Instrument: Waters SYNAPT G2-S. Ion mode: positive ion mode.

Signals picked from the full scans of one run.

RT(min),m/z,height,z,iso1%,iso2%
6.44,800.225,4.8e2,-,-,-
6.45,411.102,5.1e2,-,-,-
6.45,92.999,4.7e2,-,-,-
6.45,182.186,8.6e2,-,-,-
6.45,163.038,4.8e2,-,-,-
6.46,1128.295,4.1e2,1,91,-
6.46,1022.285,8.5e2,-,-,-
6.47,799.230,6.7e2,-,-,-
6.47,909.244,4.3e2,-,-,-
6.47,214.249,6.3e2,-,-,-
6.48,1097.304,5.0e2,1,76,-
6.48,762.200,4.4e2,1,61,-
6.48,537.156,4.1e2,-,-,-
6.49,949.262,8.9e2,-,-,-
6.49,951.258,4.4e2,-,-,-
6.49,762.208,3.8e2,-,-,-
6.51,980.263,6.3e2,-,-,-
6.51,362.361,3.8e2,-,-,-
6.53,240.263,5.4e2,-,-,-
6.53,612.175,4.0e2,-,-,-
6.55,395.127,5.8e2,-,-,-
6.55,1096.301,4.0e2,-,-,-
6.55,497.223,7.1e2,-,-,-
6.56,761.203,8.6e2,-,-,-
6.56,323.076,5.7e2,-,-,-
6.56,1021.285,7.8e2,-,-,-
6.56,909.235,6.6e2,-,-,-
6.56,550.616,4.2e2,-,-,-
6.57,1054.274,6.4e2,-,-,-
6.57,1056.260,4.3e2,-,-,-
6.57,264.056,4.0e2,-,-,-
6.57,553.271,3.8e2,-,-,-
6.58,323.074,5.5e2,-,-,-
6.59,611.172,8.2e2,-,-,-
6.59,1022.294,5.3e2,-,-,-
6.59,984.255,5.2e2,-,-,-
6.59,686.195,4.9e2,-,-,-
6.59,264.058,3.9e2,-,-,-
6.61,497.232,3.6e2,-,-,-
6.61,240.226,4.3e2,-,-,-
